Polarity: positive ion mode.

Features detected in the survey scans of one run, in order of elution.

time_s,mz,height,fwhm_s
1027,576.545,4.4e1,8
1027,664.656,4.4e1,5
1027,561.509,3.5e1,6
1028,650.628,4.6e1,3
1028,538.524,4.3e1,15
1028,588.538,4.2e1,13
1028,518.474,1.8e1,4
1028,616.560,4.9e1,3
1028,579.553,4.4e1,4
1028,577.544,3.6e1,4
1028,508.488,2.8e1,4
1028,129.992,2.3e1,5
1028,478.429,1.4e1,4
1029,646.616,5.5e1,10
1029,605.572,4.4e1,8
1029,661.633,4.4e1,10
1029,146.985,4.3e1,7
1029,668.622,2.7e1,8
1029,653.668,2.2e1,5
1029,545.487,2.0e1,8
1029,685.203,2.0e1,4
1029,530.465,1.2e1,3
1029,553.541,3.6e1,5
1029,419.320,3.0e1,5
1029,549.509,2.8e1,5
1029,639.640,2.6e1,4
1030,582.587,5.4e1,10
1030,536.508,4.0e1,4
1030,623.625,3.9e1,6
1030,641.571,2.8e1,8
1030,250.184,2.2e1,3
1030,776.726,1.8e1,5
1030,772.723,1.5e1,5
1030,111.017,1.4e1,5
1030,648.642,5.1e1,4
1030,658.625,4.6e1,4
1030,443.337,2.9e1,4
1030,654.638,2.9e1,6
1030,586.521,2.8e1,10
1030,441.302,2.5e1,4
1030,653.568,1.9e1,5
1031,676.662,5.5e1,14
1031,589.532,3.3e1,11
1031,655.583,2.6e1,3
1031,730.684,2.4e1,4
1031,569.581,2.3e1,3
1031,158.962,2.1e1,5
1031,740.692,2.0e1,4
1031,733.699,1.9e1,4
1031,584.478,1.3e1,5
1031,486.497,1.2e1,6
1031,149.934,9.1e0,4
1031,621.603,5.0e1,6
1031,581.573,4.6e1,6
1031,563.521,4.0e1,12
1031,551.528,3.4e1,9
1031,700.644,3.3e1,9
1031,696.661,3.0e1,4
1031,512.513,2.5e1,4
1031,640.672,2.2e1,4
1031,766.736,1.7e1,7
1031,147.938,1.3e1,6
1031,476.419,1.0e1,5
1032,704.681,3.6e1,3
1032,574.532,3.2e1,4
1032,643.577,3.0e1,4
1032,510.497,3.0e1,7
1032,129.989,2.0e1,6
1032,452.398,1.9e1,7
1032,509.486,1.9e1,6
1032,742.707,1.8e1,3
1032,540.541,5.5e1,13
1032,609.601,4.9e1,7
1032,645.600,3.7e1,5
1032,687.637,3.4e1,3
1032,599.529,3.4e1,5
1032,522.498,3.1e1,5
1032,628.564,3.0e1,6
1032,601.541,3.0e1,5
1032,669.598,2.6e1,4
1032,103.960,2.4e1,8
1032,265.968,2.2e1,6
1032,758.695,2.0e1,4
1033,538.532,5.3e1,5
1033,568.569,5.2e1,9
1033,664.659,4.6e1,3
1033,602.568,4.3e1,3
1033,603.558,4.1e1,10
1033,659.607,4.1e1,7
1033,656.610,3.3e1,12
1033,627.557,2.6e1,5
1033,495.450,1.5e1,6
1033,767.692,1.2e1,5
1034,564.541,5.5e1,7
1034,666.667,4.4e1,6
1034,720.700,3.6e1,7
1034,443.329,3.3e1,3
1034,613.564,2.8e1,5
1034,421.339,2.5e1,4
1034,482.469,2.1e1,3
1034,617.575,4.6e1,4
1034,718.698,3.1e1,3
1034,215.130,1.9e1,9
1034,105.958,1.5e1,5
1034,466.451,1.3e1,5
1034,516.438,1.1e1,3
1035,646.607,5.4e1,5
1035,649.641,3.8e1,5
1035,182.194,3.8e1,6
1035,399.315,3.4e1,4
1035,625.631,3.3e1,3
1035,413.273,3.1e1,6
1035,714.680,3.0e1,4
1035,685.624,3.0e1,3
1035,149.027,1.1e1,6
1035,491.428,8.5e0,7
1035,550.531,5.5e1,10
1035,633.604,4.8e1,12
1035,694.688,4.4e1,4
1035,616.569,4.2e1,6
1035,579.559,4.1e1,3
1035,689.641,2.8e1,3
1035,547.486,2.4e1,5
1035,597.486,1.4e1,5
1035,470.459,1.1e1,4
1036,695.632,3.0e1,5
1036,518.463,2.1e1,11
1036,754.716,1.9e1,4
1036,170.099,1.3e1,4
1036,593.572,5.1e1,11
1036,273.173,4.1e1,4
1036,621.612,3.9e1,6
1036,589.545,3.6e1,3
1036,612.625,3.4e1,4
1036,643.587,3.2e1,5
1036,597.615,2.8e1,4
1036,136.026,1.3e1,4
1036,787.697,1.0e1,6
1036,111.021,9.1e0,4
1037,644.593,5.0e1,11
1037,688.652,4.2e1,3
1037,565.536,3.8e1,6
1037,824.729,8.6e0,4
1037,443.340,4.1e1,4
1037,546.497,3.1e1,8
1037,655.570,3.0e1,3
1037,740.694,1.8e1,6
1037,124.091,1.6e1,4
1037,786.713,1.0e1,5
1038,623.613,4.9e1,9
1038,663.639,4.1e1,3
1038,619.591,3.7e1,4
1038,651.625,3.7e1,5
1038,615.553,3.0e1,3
1038,687.635,2.8e1,5
1038,732.706,2.7e1,7
1038,158.964,2.1e1,3
1038,419.322,1.9e1,5
1038,747.754,1.4e1,6
1038,362.932,1.0e1,4
1038,541.529,1.9e1,8
1038,197.979,9.1e0,3
1039,634.625,5.5e1,4
1039,661.634,3.9e1,6
1039,548.510,3.9e1,8
1039,575.525,3.9e1,3
1039,720.678,3.1e1,7
1039,601.548,2.7e1,5
1039,533.476,2.3e1,3
1039,103.955,2.2e1,4
1039,635.622,4.4e1,8
1039,496.483,2.7e1,12
1039,520.477,2.5e1,5
1039,391.290,2.3e1,3
1039,575.405,2.3e1,7
1040,611.621,2.5e1,6
1040,658.608,4.9e1,12
1040,672.621,4.2e1,6
1040,603.548,3.8e1,8
1040,677.656,3.5e1,4
1040,158.969,2.4e1,8
1040,572.523,2.2e1,6
1040,746.703,2.2e1,4
1040,215.134,1.9e1,5
1040,467.425,1.5e1,4
1040,790.750,1.4e1,6
1041,652.649,5.4e1,3
1041,524.517,3.8e1,5
1041,591.550,3.7e1,8
1041,710.659,2.3e1,4
1041,170.097,1.3e1,5
1041,111.023,9.1e0,3
1041,619.582,4.8e1,7
1041,536.506,3.8e1,4
1041,547.493,2.9e1,5
1041,711.641,2.2e1,7
1041,497.478,1.6e1,2
1041,527.553,1.1e1,4
1042,631.584,3.7e1,7
1042,510.496,3.4e1,16
